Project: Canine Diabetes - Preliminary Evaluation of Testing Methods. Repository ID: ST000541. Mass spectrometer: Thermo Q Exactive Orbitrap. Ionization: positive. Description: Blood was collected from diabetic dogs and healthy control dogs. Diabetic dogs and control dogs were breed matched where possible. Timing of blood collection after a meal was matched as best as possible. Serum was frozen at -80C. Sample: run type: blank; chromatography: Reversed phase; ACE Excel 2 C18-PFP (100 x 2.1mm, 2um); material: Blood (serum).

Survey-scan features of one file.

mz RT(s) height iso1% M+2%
135.0788 3 1.9e6 - -
149.0818 3 1.1e6 - -
171.9590 4 1.6e6 - -
113.0454 4 1.5e6 - -
127.0723 4 9.5e5 - -
172.9560 4 9.1e6 - -
434.2288 4 9.0e6 28 5
758.5684 4 5.8e6 47 22
83.0604 4 4.4e6 7 -
429.3718 4 4.3e6 - -
124.0867 4 4.0e6 7 -
430.3782 4 4.0e6 31 -
810.5996 4 3.9e6 51 21
85.0760 4 3.7e6 - -
786.5992 4 3.7e6 48 18
174.9526 4 2.5e6 - -
91.5044 4 2.2e6 - -
144.9819 4 2.0e6 - -
784.5833 4 1.7e6 49 -
808.5832 4 1.0e6 62 -
247.1659 4 1.0e6 - -
146.9800 4 9.1e5 - -
128.1181 4 8.6e5 - -
131.9293 4 8.4e5 - -
130.5331 4 7.8e5 - -
112.0176 4 3.6e7 - -
99.5120 4 1.1e7 - -
111.5215 4 7.0e6 - -
131.5333 4 5.7e6 - -
406.7472 4 3.2e6 46 -
112.5194 4 3.0e6 - -
101.0709 4 2.4e6 - -
132.5310 4 2.0e6 - -
432.7630 4 1.7e6 53 -
420.7628 4 1.6e6 51 -
139.9877 4 1.3e6 - -
114.0163 4 1.2e6 - -
282.9096 4 1.0e6 19 11
419.7546 4 9.0e5 71 -
782.5673 4 7.8e5 48 -
111.0199 4 9.1e7 - -
109.5219 4 3.4e7 - -
98.0137 4 1.4e7 - -
90.5067 4 8.8e6 - -
89.0082 4 7.9e6 - -
113.0164 4 5.5e6 - -
181.9878 4 5.1e6 - -
100.5099 4 4.3e6 - -
122.5469 4 4.1e6 - -
186.9805 4 3.1e6 5 13
111.5186 4 2.4e6 - -
140.9613 4 1.5e6 - -
110.0200 4 3.7e8 - -
98.5120 4 1.8e8 - -
89.5066 4 9.0e7 - -
182.9848 4 6.2e7 5 13
102.0338 4 5.4e7 - -
110.5212 4 3.7e7 - -
109.0227 4 2.2e7 - -
141.9583 4 1.6e7 2 3
81.5205 4 1.3e7 - -
97.5145 4 1.2e7 - -
99.0136 4 1.0e7 - -
154.9899 4 9.0e6 3 3
113.9634 4 6.0e6 - -
88.5090 4 5.7e6 - -
167.0125 4 5.7e6 - -
77.9986 4 5.5e6 - -
90.0086 4 4.9e6 - -
102.5354 4 4.8e6 - -
180.9894 4 3.9e6 - -
138.9950 4 1.9e6 - -
117.0277 4 1.7e6 - -
159.9689 4 1.6e6 - -
328.9145 4 1.6e6 - -
224.0111 4 1.5e6 - -
118.0861 4 1.4e6 - -
94.0451 4 1.3e6 - -
148.4742 4 1.2e6 - -
104.0302 4 1.2e6 - -
287.8880 4 1.1e6 - -
119.0253 4 1.1e6 - -
162.9978 4 9.4e5 - -
139.9629 4 9.2e5 - -
130.5214 4 7.8e5 - -
171.9926 5 2.7e6 - -
199.9873 5 1.3e6 - -
130.9662 5 1.2e6 - -
158.9610 5 2.4e6 - -
101.0597 8 2.3e6 - -
115.0753 8 3.0e6 7 -
129.0908 9 1.4e6 7 -
87.0441 10 8.8e5 6 7
74.0601 10 1.5e6 - -
143.1064 12 7.4e5 - -
119.0814 15 1.3e6 - -
159.9689 34 4.4e6 3 -
118.9425 34 8.5e5 - -
141.9584 34 7.1e6 2 -
176.0131 34 9.9e5 6 -
106.9919 35 1.4e6 - -
102.0130 35 9.3e5 - -
97.0076 35 8.8e5 - -
158.0026 35 6.0e6 4 -
120.0235 35 5.1e6 3 1
130.0078 35 3.9e6 3 -
148.0182 35 2.5e6 3 -
134.9867 35 1.4e6 3 -
143.0394 35 1.2e6 6 -
152.9972 35 9.1e5 - -
125.0024 36 1.3e6 - -
143.9966 36 7.9e6 3 1
102.0338 36 3.3e6 - -
128.0191 36 2.9e6 11 15
167.0125 36 2.2e6 - -
82.5371 36 1.3e6 - -
151.0349 36 1.3e6 11 15
162.0070 36 1.2e6 3 -
130.9651 36 1.0e6 - -
100.0327 36 8.5e5 - -
90.5258 36 2.9e7 0 3
125.9861 36 1.3e7 3 1
99.5311 36 1.2e7 1 3
79.0179 36 8.3e6 0 3
88.0232 36 5.6e6 - -
102.9702 36 3.1e6 1 -
70.0125 36 2.7e6 - -
84.9596 36 2.6e6 - -
81.5206 36 2.6e6 - -
91.0273 36 2.0e6 - -
120.9807 36 1.2e6 - -
110.0086 36 1.1e6 12 15
148.9757 36 1.1e6 - -
149.9525 36 8.8e5 - -
171.9915 36 8.3e5 4 -
140.0680 37 3.3e6 5 -
152.9468 37 2.6e6 - -
220.9341 37 3.0e6 4 -
196.9609 37 1.3e6 - -
170.9569 37 9.2e5 - -
288.9211 38 2.7e6 4 -
356.9084 38 1.2e6 6 -
424.8956 38 9.0e5 7 -
83.0215 38 9.4e5 - -
872.8311 39 7.9e5 18 -
566.8872 39 7.2e6 10 4
634.8746 39 6.3e6 10 3
702.8620 39 6.2e6 11 3
770.8494 39 4.5e6 12 4
838.8371 39 3.5e6 15 5
906.8244 39 2.0e6 20 6
600.8809 39 1.9e6 8 -
668.8685 39 1.8e6 15 -
974.8124 39 1.5e6 16 -
736.8560 39 1.5e6 11 -
804.8435 39 1.1e6 16 -
226.9508 39 1.5e8 3 1
158.9637 39 6.9e7 - -
362.9251 39 2.5e7 5 2
294.9381 39 2.2e7 4 2
430.9126 39 1.8e7 7 2
498.9001 39 9.2e6 8 3
90.9765 39 8.0e7 1 -
82.0263 39 8.4e6 3 -
420.8837 39 5.9e6 6 34
488.8713 39 3.5e6 - -
556.8585 39 2.8e6 11 31
624.8459 39 2.5e6 - -
692.8331 39 2.4e6 - -
760.8202 39 1.5e6 - -
490.8686 39 1.2e6 - -
828.8073 39 1.1e6 - -
626.8434 39 7.6e5 - -
352.8964 40 8.7e6 4 32
284.9092 40 7.4e6 4 30
478.8426 40 2.2e6 - -
546.8299 40 1.5e6 - -
480.8397 40 1.4e6 - -
614.8170 40 1.2e6 - -
682.8046 40 1.1e6 - -
548.8272 40 1.0e6 - -
616.8142 40 8.3e5 - -
216.9222 40 6.1e7 2 31
410.8550 40 4.1e6 5 64
468.8138 40 1.8e6 4 98
538.7982 40 1.2e6 - -
536.8010 40 1.2e6 - -
606.7853 40 9.1e5 - -
604.7882 40 8.9e5 - -
664.7436 40 8.4e5 - -
274.8804 40 8.4e6 3 58
342.8677 40 5.8e6 4 64
400.8262 40 3.6e6 3 94
528.7694 40 1.2e6 - -
596.7568 40 1.1e6 18 43
404.8202 40 1.1e6 - -
526.7722 40 1.0e6 - -
654.7150 40 7.4e5 - -
148.9350 40 9.7e6 - -
150.9320 40 3.4e6 - -
460.7819 40 2.1e6 5 51
458.7849 40 1.6e6 - -
586.7278 40 1.0e6 9 66
278.8744 40 8.0e5 - -
516.7435 41 9.3e5 - -
518.7406 41 1.5e6 - -
520.7377 41 9.7e5 - -
80.9478 41 5.4e7 - -
206.8935 41 2.9e7 1 64
82.9448 41 1.9e7 - -
264.8517 41 1.2e7 1 97
324.8072 41 6.9e6 1 47
322.8102 41 5.2e6 - -
332.8389 41 5.0e6 - -
334.8359 41 4.8e6 2 33
392.7944 41 4.8e6 3 48
382.7656 41 4.7e6 - -
268.8457 41 3.9e6 - -
390.7973 41 3.8e6 3 -
210.8874 41 3.1e6 - -
384.7627 41 3.0e6 - -
450.7532 41 2.9e6 3 65
380.7686 41 2.9e6 - -
440.7243 41 2.7e6 - -
442.7214 41 2.2e6 - -
508.7117 41 1.9e6 - -
448.7560 41 1.9e6 - -
510.7089 41 1.5e6 - -
438.7273 41 1.4e6 - -
498.6829 41 1.3e6 - -
568.6673 41 1.3e6 - -
566.6701 41 1.3e6 - -
576.6989 41 1.2e6 6 85
506.7146 41 9.4e5 - -
444.7185 41 8.8e5 - -
626.6256 41 7.8e5 - -
634.6576 41 7.7e5 14 100
209.0897 41 2.7e6 7 -
500.6799 41 1.3e6 - -
386.7596 41 8.8e5 - -
558.6384 42 1.0e6 - -
556.6411 42 9.7e5 - -
502.6768 42 7.9e5 - -
138.9062 42 2.4e7 - -
256.8199 42 2.1e7 - -
140.9032 42 1.6e7 - -
196.8647 42 1.4e7 - -
198.8617 42 1.3e7 - -
432.6926 42 4.9e6 - -
200.8587 42 4.2e6 - -
142.9003 42 2.8e6 - -
436.6865 42 8.4e5 - -
254.8230 42 1.7e7 - -
258.8170 42 1.0e7 - -
314.7783 42 9.6e6 - -
372.7369 42 7.0e6 - -
316.7755 42 6.2e6 - -
312.7814 42 6.1e6 - -
374.7340 42 5.3e6 - -
430.6956 42 4.9e6 - -
370.7398 42 3.5e6 - -
490.6512 42 3.0e6 - -
488.6541 42 2.7e6 - -
434.6897 42 2.5e6 - -
376.7309 42 2.4e6 - -
260.8141 42 2.2e6 - -
548.6096 42 2.2e6 - -
428.6985 42 2.1e6 - -
606.5682 42 2.1e6 - -
318.7726 42 2.0e6 - -
492.6483 42 1.9e6 - -
608.5652 42 1.8e6 - -
546.6126 42 1.7e6 - -
782.4408 42 1.6e6 - -
550.6066 42 1.5e6 - -
604.5711 42 1.4e6 29 -
780.4436 42 1.4e6 - -
784.4376 42 1.3e6 - -
486.6572 42 1.1e6 - -
664.5266 42 1.1e6 - -
666.5237 42 9.5e5 - -
610.5619 42 9.2e5 - -
552.6038 42 7.7e5 - -
157.1697 44 4.0e6 10 -
119.0814 45 9.9e5 4 2
150.1122 46 2.1e6 6 -
120.1018 46 2.7e6 5 -
164.1279 47 1.5e6 7 -
118.0862 48 5.7e6 5 -
172.9562 48 7.9e5 - -
104.1069 49 1.0e6 6 -
116.0706 51 1.9e6 6 -
143.9965 53 2.5e6 - -
135.0954 53 2.5e7 4 -
158.9610 54 9.6e5 - -
114.0661 55 1.5e6 5 -
90.0914 55 9.1e5 5 -
127.0723 56 1.4e6 3 -
141.9584 60 5.3e6 2 -
159.9688 60 3.7e6 - -
115.0284 72 8.9e5 - -
139.9820 76 7.7e5 - -
102.0338 80 1.8e6 - -
129.0519 87 1.5e6 4 -
97.0284 98 9.9e5 5 -
140.0680 105 8.3e5 - -
130.0497 106 2.5e6 6 -
160.0305 111 1.3e6 - -
216.0805 112 6.4e6 0 2
221.0358 112 3.8e6 - -
181.0434 112 2.3e6 - -
199.0540 112 1.5e6 - -
134.0348 112 4.9e6 - -
148.5226 112 3.9e6 2 -
152.0453 112 3.0e6 - -
157.5280 112 2.1e6 2 2
218.0274 112 9.8e5 3 10
163.0329 112 9.8e5 - -
118.0862 112 3.3e6 5 -
139.0501 115 1.2e6 7 -
142.1644 149 1.8e7 7 1
96.1591 149 7.5e5 5 -
141.1582 150 2.1e6 - -
138.1219 151 4.1e7 0 -
91.1131 151 2.1e6 - -
137.1187 151 1.0e6 - -
132.1018 151 9.0e5 7 -
139.0501 171 2.5e6 7 -
116.1069 179 2.5e6 7 -
140.0680 201 1.0e6 - -
188.1009 201 9.5e6 - -
182.0809 202 1.0e6 10 -
88.0232 202 2.8e6 - -
118.9425 220 1.2e6 - -
136.9530 220 1.1e6 - -
130.9651 290 9.4e5 - -
148.9756 292 1.4e6 - -
84.9597 292 1.7e6 - -
102.9702 306 2.9e6 - -
120.9807 315 1.4e6 - -
79.0179 336 3.6e6 - -
182.9847 352 2.9e6 - -
132.4750 353 2.1e7 27 -
395.4097 353 2.7e6 27 4
198.2086 353 3.7e7 28 -
157.1696 353 9.4e5 10 -
431.3866 353 8.5e5 27 32
125.9861 358 4.1e6 - -
156.1380 374 1.2e6 11 -
99.5311 375 6.9e6 - -
102.1275 375 8.4e5 8 -
172.1059 375 3.7e7 3 -
126.1007 375 4.4e6 2 -
171.1027 375 1.5e6 - -
166.0860 375 2.4e6 10 -
157.0832 388 1.4e6 6 -
158.9610 396 1.1e6 - -
194.1171 397 1.5e6 - -
219.7113 398 1.6e6 30 -
217.1041 398 1.4e6 9 -
195.1220 398 1.1e6 8 -
224.1102 399 1.6e6 15 -
70.0125 399 1.3e6 - -
89.5067 404 7.6e5 - -
89.5067 407 9.0e5 - -
122.0962 408 3.3e7 9 -
81.5204 409 5.0e6 - -
135.1013 409 1.9e6 7 -
157.0831 409 1.5e6 5 -
138.0911 409 1.2e6 9 -
98.5120 411 4.8e6 - -
224.1102 412 1.6e6 13 1
81.5204 413 5.2e6 - -
81.5204 417 5.5e6 - -
81.5204 419 5.2e6 - -
81.5204 422 5.8e6 - -
81.5204 424 5.8e6 - -
114.0912 424 4.1e6 8 -
81.5204 426 5.9e6 - -
81.5204 427 6.2e6 - -
81.5204 431 6.9e6 - -
89.5067 432 9.9e5 - -
81.5204 435 6.5e6 - -
90.5258 436 2.2e7 - -
145.0349 436 1.3e6 - -
300.2009 439 7.6e5 11 -
150.1274 440 2.4e6 11 -
81.5204 442 7.0e6 - -
89.5067 444 1.1e6 - -
113.0959 446 1.1e6 7 -
89.5067 447 1.1e6 - -
91.0273 448 1.5e6 - -
89.5067 450 1.0e6 - -
89.5067 451 1.1e6 - -
344.2269 452 7.9e5 16 -
171.0987 454 2.6e6 8 -
149.1169 454 1.7e6 - -
81.5204 456 7.5e6 - -
208.1155 458 8.0e7 19 1
191.0890 458 1.9e7 13 -
